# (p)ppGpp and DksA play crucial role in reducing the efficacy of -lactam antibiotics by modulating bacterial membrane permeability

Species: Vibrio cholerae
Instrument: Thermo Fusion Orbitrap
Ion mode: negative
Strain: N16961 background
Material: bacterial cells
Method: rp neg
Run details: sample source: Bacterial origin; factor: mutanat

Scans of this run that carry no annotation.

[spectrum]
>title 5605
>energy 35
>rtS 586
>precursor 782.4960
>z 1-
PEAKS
Peak: 253.217 / 100; Peak: 281.248 / 43; Peak: 714.508 / 42

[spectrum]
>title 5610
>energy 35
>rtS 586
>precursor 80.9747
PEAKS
Peak: 61.043 / 95; Peak: 64.023 / 100; Peak: 73.129 / 97

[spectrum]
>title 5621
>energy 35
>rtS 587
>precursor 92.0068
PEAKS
Peak: 51.015 / 88; Peak: 52.648 / 89; Peak: 64.112 / 89; Peak: 73.250 / 88
Peak: 86.028 / 100

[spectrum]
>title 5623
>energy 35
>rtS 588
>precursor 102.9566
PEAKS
Peak: 50.768 / 94; Peak: 58.903 / 100; Peak: 100.643 / 99

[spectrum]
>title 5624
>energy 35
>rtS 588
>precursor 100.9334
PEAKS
Peak: 51.305 / 83; Peak: 58.913 / 100; Peak: 73.431 / 67; Peak: 96.561 / 86
Peak: 98.371 / 83

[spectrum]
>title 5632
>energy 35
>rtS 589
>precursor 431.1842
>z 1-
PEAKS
Peak: 61.988 / 29; Peak: 158.978 / 100; Peak: 180.989 / 66; Peak: 192.990 / 30
Peak: 224.995 / 25; Peak: 226.966 / 53; Peak: 262.190 / 26; Peak: 302.987 / 32
Peak: 330.981 / 35; Peak: 334.335 / 29; Peak: 350.988 / 45; Peak: 355.169 / 37
Peak: 370.995 / 33; Peak: 402.438 / 25

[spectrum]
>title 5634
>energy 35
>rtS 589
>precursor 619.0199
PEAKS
Peak: 61.988 / 26; Peak: 78.959 / 14; Peak: 152.995 / 27; Peak: 227.201 / 27
Peak: 242.985 / 10; Peak: 255.233 / 68; Peak: 364.982 / 15; Peak: 391.226 / 22
Peak: 414.980 / 100; Peak: 428.977 / 13; Peak: 434.986 / 78; Peak: 454.992 / 57
Peak: 474.998 / 35; Peak: 495.005 / 17

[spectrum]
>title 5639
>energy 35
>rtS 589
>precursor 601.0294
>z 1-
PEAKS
Peak: 61.988 / 45; Peak: 125.097 / 32; Peak: 187.097 / 44; Peak: 326.985 / 27
Peak: 376.982 / 100; Peak: 390.980 / 32; Peak: 396.989 / 74; Peak: 410.985 / 17
Peak: 414.979 / 29; Peak: 416.997 / 61; Peak: 421.234 / 15; Peak: 434.984 / 15
Peak: 437.001 / 47; Peak: 457.006 / 23

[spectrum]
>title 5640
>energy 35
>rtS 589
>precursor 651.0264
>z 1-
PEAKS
Peak: 61.988 / 42; Peak: 207.960 / 17; Peak: 242.986 / 21; Peak: 311.169 / 23
Peak: 376.983 / 40; Peak: 396.990 / 18; Peak: 398.987 / 17; Peak: 426.980 / 100
Peak: 440.977 / 35; Peak: 446.986 / 87; Peak: 466.993 / 69; Peak: 486.999 / 60
Peak: 507.005 / 31; Peak: 527.011 / 30

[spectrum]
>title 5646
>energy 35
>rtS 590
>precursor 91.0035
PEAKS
Peak: 54.983 / 92; Peak: 55.702 / 94; Peak: 58.178 / 100; Peak: 76.248 / 95
Peak: 80.490 / 97

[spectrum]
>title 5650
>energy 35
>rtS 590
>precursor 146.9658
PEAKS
Peak: 61.988 / 100

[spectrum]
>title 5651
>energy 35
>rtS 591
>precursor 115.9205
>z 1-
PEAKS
Peak: 54.379 / 12; Peak: 62.678 / 9; Peak: 63.560 / 10; Peak: 81.620 / 9
Peak: 99.926 / 100; Peak: 103.289 / 11; Peak: 104.632 / 12; Peak: 115.920 / 66

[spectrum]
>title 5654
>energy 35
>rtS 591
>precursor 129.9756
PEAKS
Peak: 61.988 / 100

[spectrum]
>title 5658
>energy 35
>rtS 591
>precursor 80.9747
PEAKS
Peak: 55.652 / 100

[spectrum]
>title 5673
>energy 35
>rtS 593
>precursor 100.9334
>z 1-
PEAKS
Peak: 50.900 / 97; Peak: 58.006 / 100

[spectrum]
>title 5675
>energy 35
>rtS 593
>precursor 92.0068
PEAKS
Peak: 51.842 / 79; Peak: 58.457 / 77; Peak: 69.951 / 81; Peak: 77.116 / 100
Peak: 90.188 / 91

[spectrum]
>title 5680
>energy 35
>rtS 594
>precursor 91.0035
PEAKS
Peak: 90.360 / 100; Peak: 91.479 / 92

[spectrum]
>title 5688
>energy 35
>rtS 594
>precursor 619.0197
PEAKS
Peak: 61.988 / 17; Peak: 78.959 / 21; Peak: 152.995 / 48; Peak: 227.201 / 32
Peak: 255.233 / 100; Peak: 266.987 / 14; Peak: 364.981 / 13; Peak: 391.225 / 35
Peak: 409.237 / 13; Peak: 414.979 / 74; Peak: 434.985 / 41; Peak: 454.991 / 45
Peak: 474.999 / 34; Peak: 495.004 / 13

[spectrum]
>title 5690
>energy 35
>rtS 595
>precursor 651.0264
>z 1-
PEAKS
Peak: 57.027 / 18; Peak: 61.988 / 61; Peak: 311.168 / 22; Peak: 340.982 / 20
Peak: 352.982 / 24; Peak: 376.983 / 47; Peak: 390.980 / 24; Peak: 402.982 / 22
Peak: 426.980 / 100; Peak: 446.986 / 71; Peak: 466.992 / 74; Peak: 482.990 / 22
Peak: 486.997 / 40; Peak: 507.004 / 36

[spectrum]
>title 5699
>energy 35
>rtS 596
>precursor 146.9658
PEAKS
Peak: 61.988 / 100

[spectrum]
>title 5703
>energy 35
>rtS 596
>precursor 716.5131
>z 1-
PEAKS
Peak: 78.959 / 4; Peak: 140.012 / 5; Peak: 253.217 / 100; Peak: 254.221 / 59
Peak: 255.222 / 15; Peak: 281.248 / 28; Peak: 282.252 / 24; Peak: 283.254 / 6
Peak: 283.265 / 5; Peak: 716.516 / 32

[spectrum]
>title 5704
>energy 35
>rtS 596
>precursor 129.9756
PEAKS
Peak: 61.988 / 100

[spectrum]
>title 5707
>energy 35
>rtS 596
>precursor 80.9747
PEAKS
Peak: 53.455 / 85; Peak: 56.772 / 80; Peak: 59.916 / 81; Peak: 61.824 / 77
Peak: 64.144 / 85; Peak: 67.929 / 100

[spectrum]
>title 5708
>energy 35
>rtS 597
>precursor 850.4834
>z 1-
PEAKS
Peak: 253.217 / 100; Peak: 281.248 / 48; Peak: 714.508 / 46; Peak: 782.496 / 12

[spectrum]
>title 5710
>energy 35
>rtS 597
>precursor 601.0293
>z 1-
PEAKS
Peak: 61.988 / 69; Peak: 230.987 / 29; Peak: 326.986 / 34; Peak: 340.983 / 42
Peak: 346.995 / 30; Peak: 364.984 / 37; Peak: 376.983 / 98; Peak: 390.979 / 34
Peak: 396.989 / 100; Peak: 414.980 / 61; Peak: 416.995 / 77; Peak: 437.002 / 88
Peak: 457.007 / 46; Peak: 548.184 / 31

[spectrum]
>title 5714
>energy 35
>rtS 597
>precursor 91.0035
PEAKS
Peak: 50.990 / 75; Peak: 55.028 / 72; Peak: 58.097 / 72; Peak: 59.224 / 82
Peak: 64.610 / 98; Peak: 77.172 / 100; Peak: 80.581 / 84

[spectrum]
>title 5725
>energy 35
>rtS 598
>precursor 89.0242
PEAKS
Peak: 54.161 / 21; Peak: 62.237 / 19; Peak: 80.168 / 16; Peak: 86.290 / 18
Peak: 89.024 / 100

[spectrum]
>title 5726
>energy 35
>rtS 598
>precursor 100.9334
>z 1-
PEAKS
Peak: 50.906 / 97; Peak: 64.165 / 87; Peak: 73.232 / 95; Peak: 74.207 / 96
Peak: 76.831 / 100

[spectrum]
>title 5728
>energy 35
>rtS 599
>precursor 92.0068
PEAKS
Peak: 50.707 / 100

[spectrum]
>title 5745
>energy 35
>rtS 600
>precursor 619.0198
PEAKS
Peak: 61.988 / 10; Peak: 78.959 / 22; Peak: 152.995 / 38; Peak: 227.201 / 30
Peak: 239.940 / 7; Peak: 255.233 / 100; Peak: 390.980 / 8; Peak: 391.225 / 29
Peak: 409.235 / 13; Peak: 414.980 / 40; Peak: 434.986 / 25; Peak: 452.977 / 9
Peak: 454.993 / 17; Peak: 474.998 / 18

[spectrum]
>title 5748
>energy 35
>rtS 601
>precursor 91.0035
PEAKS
Peak: 57.087 / 89; Peak: 64.018 / 90; Peak: 66.007 / 87; Peak: 72.088 / 100

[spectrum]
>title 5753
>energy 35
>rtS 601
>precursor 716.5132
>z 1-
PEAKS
Peak: 78.959 / 5; Peak: 140.012 / 5; Peak: 253.217 / 100; Peak: 254.221 / 60
Peak: 255.221 / 17; Peak: 281.248 / 32; Peak: 282.252 / 25; Peak: 283.254 / 5
Peak: 283.265 / 5; Peak: 716.516 / 33

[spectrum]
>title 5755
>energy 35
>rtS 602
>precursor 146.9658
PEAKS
Peak: 61.988 / 100

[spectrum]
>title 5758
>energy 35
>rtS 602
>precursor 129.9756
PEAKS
Peak: 61.988 / 100

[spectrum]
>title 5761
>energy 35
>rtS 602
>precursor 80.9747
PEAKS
Peak: 50.607 / 95; Peak: 57.298 / 90; Peak: 59.635 / 96; Peak: 63.946 / 99
Peak: 67.658 / 100

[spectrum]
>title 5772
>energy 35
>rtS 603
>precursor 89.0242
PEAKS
Peak: 54.935 / 14; Peak: 89.024 / 100

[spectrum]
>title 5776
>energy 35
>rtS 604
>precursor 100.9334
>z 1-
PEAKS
Peak: 55.301 / 78; Peak: 58.798 / 85; Peak: 60.617 / 89; Peak: 61.752 / 85
Peak: 61.810 / 82; Peak: 62.171 / 100; Peak: 67.350 / 89; Peak: 90.778 / 97
Peak: 91.087 / 91; Peak: 95.903 / 92

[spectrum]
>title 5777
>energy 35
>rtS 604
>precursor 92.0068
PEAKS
Peak: 53.199 / 93; Peak: 54.644 / 90; Peak: 62.088 / 100; Peak: 65.013 / 96

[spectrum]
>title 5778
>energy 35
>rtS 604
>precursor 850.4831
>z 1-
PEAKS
Peak: 253.217 / 100; Peak: 281.249 / 43; Peak: 714.508 / 47; Peak: 782.496 / 12

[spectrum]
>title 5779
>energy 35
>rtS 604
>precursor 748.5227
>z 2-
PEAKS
Peak: 58.350 / 3; Peak: 61.988 / 9; Peak: 152.996 / 16; Peak: 171.006 / 5
Peak: 253.217 / 42; Peak: 254.221 / 36; Peak: 255.234 / 32; Peak: 256.236 / 19
Peak: 281.249 / 78; Peak: 282.252 / 58; Peak: 283.264 / 10; Peak: 284.268 / 5
Peak: 706.552 / 3; Peak: 748.519 / 100

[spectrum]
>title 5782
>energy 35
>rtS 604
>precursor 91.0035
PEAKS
Peak: 50.226 / 75; Peak: 60.192 / 69; Peak: 64.124 / 77; Peak: 76.326 / 75
Peak: 77.768 / 72; Peak: 86.978 / 100

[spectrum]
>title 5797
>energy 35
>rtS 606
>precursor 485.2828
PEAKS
Peak: 60.049 / 1; Peak: 61.988 / 2; Peak: 74.020 / 2; Peak: 149.989 / 2
Peak: 157.949 / 1; Peak: 233.222 / 2; Peak: 246.289 / 2; Peak: 299.271 / 2
Peak: 340.982 / 3; Peak: 378.979 / 3; Peak: 404.693 / 2; Peak: 444.971 / 3
Peak: 464.976 / 3; Peak: 485.282 / 100

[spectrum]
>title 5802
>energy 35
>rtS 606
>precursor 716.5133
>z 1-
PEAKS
Peak: 78.959 / 5; Peak: 140.012 / 5; Peak: 253.217 / 100; Peak: 254.221 / 61
Peak: 255.221 / 16; Peak: 255.235 / 5; Peak: 281.248 / 34; Peak: 282.252 / 25
Peak: 283.254 / 6; Peak: 283.265 / 5; Peak: 716.516 / 31

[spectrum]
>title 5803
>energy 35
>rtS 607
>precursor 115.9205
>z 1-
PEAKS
Peak: 50.426 / 8; Peak: 66.866 / 7; Peak: 75.423 / 8; Peak: 99.925 / 100
Peak: 115.920 / 80

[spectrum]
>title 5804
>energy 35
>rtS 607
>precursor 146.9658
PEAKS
Peak: 61.988 / 100

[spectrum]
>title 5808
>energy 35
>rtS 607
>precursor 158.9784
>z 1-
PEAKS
Peak: 58.934 / 6; Peak: 68.995 / 13; Peak: 75.005 / 6; Peak: 83.116 / 6
Peak: 94.976 / 7; Peak: 102.988 / 100; Peak: 130.983 / 61; Peak: 139.929 / 5

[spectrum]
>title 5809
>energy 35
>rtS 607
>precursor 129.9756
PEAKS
Peak: 61.988 / 100

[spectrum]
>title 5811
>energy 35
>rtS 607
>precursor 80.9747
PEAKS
Peak: 50.029 / 87; Peak: 57.550 / 96; Peak: 58.235 / 84; Peak: 63.211 / 72
Peak: 67.779 / 92; Peak: 67.782 / 100; Peak: 69.426 / 82; Peak: 72.993 / 72

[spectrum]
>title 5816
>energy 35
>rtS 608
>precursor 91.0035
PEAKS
Peak: 54.835 / 79; Peak: 68.879 / 86; Peak: 77.084 / 100; Peak: 81.846 / 93

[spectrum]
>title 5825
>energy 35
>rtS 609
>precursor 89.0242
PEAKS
Peak: 58.465 / 13; Peak: 89.024 / 100

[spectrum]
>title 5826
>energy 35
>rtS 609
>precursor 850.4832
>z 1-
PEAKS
Peak: 112.985 / 4; Peak: 253.217 / 100; Peak: 281.248 / 41; Peak: 714.507 / 43
Peak: 782.495 / 10

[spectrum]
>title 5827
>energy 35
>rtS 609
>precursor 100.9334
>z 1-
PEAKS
Peak: 56.429 / 87; Peak: 58.466 / 73; Peak: 64.153 / 100; Peak: 68.645 / 75
Peak: 71.148 / 70; Peak: 86.694 / 82; Peak: 99.290 / 70

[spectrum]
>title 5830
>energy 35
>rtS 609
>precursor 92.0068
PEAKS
Peak: 50.636 / 86; Peak: 52.179 / 88; Peak: 54.146 / 96; Peak: 58.362 / 85
Peak: 58.946 / 91; Peak: 59.730 / 83; Peak: 60.693 / 86; Peak: 68.781 / 92
Peak: 72.622 / 100; Peak: 80.593 / 82

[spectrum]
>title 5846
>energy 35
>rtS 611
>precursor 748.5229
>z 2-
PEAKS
Peak: 61.988 / 4; Peak: 78.959 / 5; Peak: 152.996 / 12; Peak: 171.006 / 3
Peak: 253.217 / 38; Peak: 254.221 / 26; Peak: 255.234 / 29; Peak: 256.237 / 15
Peak: 281.248 / 59; Peak: 282.252 / 40; Peak: 283.266 / 8; Peak: 284.267 / 4
Peak: 748.520 / 100

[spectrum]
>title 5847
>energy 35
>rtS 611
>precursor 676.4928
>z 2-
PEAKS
Peak: 227.201 / 8; Peak: 241.217 / 100; Peak: 255.233 / 40; Peak: 452.279 / 4
Peak: 676.493 / 37

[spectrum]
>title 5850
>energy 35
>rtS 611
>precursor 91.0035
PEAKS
Peak: 53.463 / 75; Peak: 58.136 / 85; Peak: 64.367 / 92; Peak: 77.276 / 95
Peak: 78.876 / 86; Peak: 81.116 / 91; Peak: 84.379 / 100

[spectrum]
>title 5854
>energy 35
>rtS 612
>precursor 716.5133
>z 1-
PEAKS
Peak: 78.959 / 4; Peak: 140.011 / 5; Peak: 253.217 / 100; Peak: 254.221 / 61
Peak: 255.223 / 12; Peak: 255.234 / 9; Peak: 281.248 / 35; Peak: 282.252 / 26
Peak: 283.254 / 7; Peak: 716.516 / 35

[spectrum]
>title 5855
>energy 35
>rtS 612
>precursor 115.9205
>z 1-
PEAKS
Peak: 52.196 / 7; Peak: 52.960 / 6; Peak: 57.873 / 6; Peak: 58.617 / 7
Peak: 81.244 / 7; Peak: 85.705 / 7; Peak: 99.925 / 100; Peak: 115.920 / 61

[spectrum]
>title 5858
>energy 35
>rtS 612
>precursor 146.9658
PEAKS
Peak: 61.988 / 100

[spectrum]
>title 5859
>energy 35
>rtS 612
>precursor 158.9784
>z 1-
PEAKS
Peak: 68.995 / 27; Peak: 86.993 / 12; Peak: 99.888 / 10; Peak: 102.988 / 100
Peak: 112.985 / 9; Peak: 130.983 / 73

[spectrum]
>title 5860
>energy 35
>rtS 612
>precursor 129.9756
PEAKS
Peak: 61.988 / 100

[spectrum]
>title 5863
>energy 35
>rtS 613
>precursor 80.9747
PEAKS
Peak: 50.109 / 80; Peak: 56.252 / 93; Peak: 58.349 / 86; Peak: 72.891 / 97
Peak: 77.288 / 100

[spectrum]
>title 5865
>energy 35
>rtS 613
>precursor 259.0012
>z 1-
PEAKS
Peak: 89.998 / 15; Peak: 101.976 / 13; Peak: 102.948 / 85; Peak: 146.938 / 60
Peak: 149.987 / 18; Peak: 150.001 / 18; Peak: 154.992 / 100; Peak: 174.998 / 68

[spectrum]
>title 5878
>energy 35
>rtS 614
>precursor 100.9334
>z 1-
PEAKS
Peak: 61.115 / 84; Peak: 64.278 / 95; Peak: 73.848 / 85; Peak: 93.267 / 100

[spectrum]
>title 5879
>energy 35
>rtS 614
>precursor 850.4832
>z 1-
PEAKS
Peak: 112.985 / 4; Peak: 253.217 / 100; Peak: 281.248 / 42; Peak: 714.508 / 47
Peak: 782.497 / 10

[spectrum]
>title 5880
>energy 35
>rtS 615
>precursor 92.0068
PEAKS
Peak: 67.086 / 83; Peak: 74.286 / 72; Peak: 79.264 / 100; Peak: 81.297 / 90

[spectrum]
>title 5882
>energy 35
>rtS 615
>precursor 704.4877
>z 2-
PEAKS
Peak: 59.014 / 15; Peak: 140.012 / 5; Peak: 196.038 / 4; Peak: 253.218 / 5
Peak: 255.233 / 69; Peak: 269.212 / 100; Peak: 452.278 / 30; Peak: 704.486 / 86

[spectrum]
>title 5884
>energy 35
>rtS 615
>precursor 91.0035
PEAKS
Peak: 61.445 / 92; Peak: 75.630 / 100; Peak: 79.716 / 100

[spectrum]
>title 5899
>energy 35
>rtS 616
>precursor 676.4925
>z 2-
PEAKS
Peak: 227.201 / 9; Peak: 241.217 / 100; Peak: 255.233 / 41; Peak: 265.148 / 8
Peak: 676.493 / 53

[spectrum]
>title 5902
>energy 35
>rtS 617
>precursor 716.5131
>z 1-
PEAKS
Peak: 78.959 / 5; Peak: 140.012 / 5; Peak: 253.217 / 100; Peak: 254.221 / 56
Peak: 255.222 / 11; Peak: 255.233 / 14; Peak: 281.248 / 44; Peak: 282.252 / 25
Peak: 283.254 / 5; Peak: 716.517 / 36

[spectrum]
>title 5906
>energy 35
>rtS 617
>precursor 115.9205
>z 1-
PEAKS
Peak: 67.993 / 9; Peak: 99.926 / 100; Peak: 110.989 / 8; Peak: 115.920 / 66

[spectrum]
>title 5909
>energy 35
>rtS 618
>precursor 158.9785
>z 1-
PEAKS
Peak: 68.995 / 28; Peak: 75.005 / 12; Peak: 98.033 / 9; Peak: 102.988 / 100
Peak: 112.985 / 11; Peak: 130.983 / 77; Peak: 155.205 / 9

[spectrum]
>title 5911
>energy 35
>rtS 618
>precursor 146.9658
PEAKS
Peak: 61.988 / 100

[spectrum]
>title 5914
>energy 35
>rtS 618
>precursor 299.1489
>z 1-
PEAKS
Peak: 183.012 / 11; Peak: 184.016 / 11; Peak: 185.008 / 58; Peak: 185.017 / 9
Peak: 186.015 / 8; Peak: 186.777 / 2; Peak: 187.941 / 4; Peak: 199.023 / 6
Peak: 259.809 / 2; Peak: 299.146 / 100

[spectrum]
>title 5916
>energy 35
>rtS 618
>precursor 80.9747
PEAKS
Peak: 56.375 / 92; Peak: 62.501 / 89; Peak: 68.332 / 100; Peak: 75.470 / 82

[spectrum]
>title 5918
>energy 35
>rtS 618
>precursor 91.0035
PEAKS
Peak: 54.153 / 95; Peak: 57.207 / 84; Peak: 63.430 / 100; Peak: 64.399 / 88
Peak: 67.756 / 76; Peak: 69.796 / 87; Peak: 74.828 / 95; Peak: 75.971 / 92

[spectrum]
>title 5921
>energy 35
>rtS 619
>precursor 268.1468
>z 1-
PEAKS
Peak: 96.960 / 10; Peak: 98.956 / 100; Peak: 98.964 / 22; Peak: 268.146 / 61

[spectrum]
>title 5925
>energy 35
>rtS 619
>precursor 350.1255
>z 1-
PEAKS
Peak: 61.988 / 6; Peak: 96.960 / 45; Peak: 265.148 / 100; Peak: 266.151 / 5
Peak: 350.126 / 5

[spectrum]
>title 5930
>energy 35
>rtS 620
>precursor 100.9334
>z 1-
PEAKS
Peak: 51.074 / 82; Peak: 51.955 / 85; Peak: 52.410 / 74; Peak: 58.812 / 86
Peak: 60.403 / 93; Peak: 66.137 / 100; Peak: 79.340 / 88; Peak: 98.297 / 87

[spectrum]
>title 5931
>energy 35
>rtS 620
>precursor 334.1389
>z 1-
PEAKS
Peak: 96.960 / 71; Peak: 98.955 / 4; Peak: 265.148 / 35; Peak: 266.151 / 100
Peak: 267.142 / 7

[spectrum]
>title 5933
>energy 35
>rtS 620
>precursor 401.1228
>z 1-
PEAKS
Peak: 96.960 / 22; Peak: 265.148 / 100; Peak: 266.151 / 5; Peak: 333.135 / 5

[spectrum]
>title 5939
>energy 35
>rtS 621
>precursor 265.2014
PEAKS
Peak: 96.960 / 100

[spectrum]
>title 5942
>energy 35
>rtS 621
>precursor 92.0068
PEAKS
Peak: 65.016 / 84; Peak: 69.040 / 100; Peak: 69.984 / 83; Peak: 72.018 / 76

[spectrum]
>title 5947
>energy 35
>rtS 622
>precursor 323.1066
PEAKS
Peak: 80.894 / 5; Peak: 96.960 / 50; Peak: 178.992 / 10; Peak: 192.989 / 4
Peak: 198.998 / 12; Peak: 219.005 / 6; Peak: 265.148 / 100; Peak: 268.992 / 4
Peak: 281.005 / 4; Peak: 282.981 / 6

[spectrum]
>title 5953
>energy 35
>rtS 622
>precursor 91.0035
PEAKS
Peak: 50.684 / 90; Peak: 52.628 / 85; Peak: 55.748 / 100; Peak: 56.315 / 78
Peak: 56.708 / 88; Peak: 60.538 / 93; Peak: 78.411 / 86; Peak: 79.413 / 91

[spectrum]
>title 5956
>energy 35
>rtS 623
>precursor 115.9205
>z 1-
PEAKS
Peak: 56.161 / 7; Peak: 75.741 / 7; Peak: 87.333 / 7; Peak: 99.884 / 8
Peak: 99.926 / 100; Peak: 115.920 / 68

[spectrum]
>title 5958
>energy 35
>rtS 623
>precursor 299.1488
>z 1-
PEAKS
Peak: 183.012 / 13; Peak: 184.015 / 18; Peak: 185.008 / 75; Peak: 185.016 / 13
Peak: 299.149 / 100

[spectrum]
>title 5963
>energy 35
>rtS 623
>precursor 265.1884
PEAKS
Peak: 96.960 / 100

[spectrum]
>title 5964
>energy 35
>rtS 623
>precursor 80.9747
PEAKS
Peak: 51.751 / 100; Peak: 60.713 / 94; Peak: 63.575 / 92; Peak: 73.462 / 96

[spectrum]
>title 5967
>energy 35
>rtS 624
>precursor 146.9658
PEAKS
Peak: 61.988 / 100

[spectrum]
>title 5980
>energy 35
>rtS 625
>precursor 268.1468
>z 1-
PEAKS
Peak: 96.960 / 8; Peak: 98.956 / 100; Peak: 98.964 / 18; Peak: 268.146 / 52
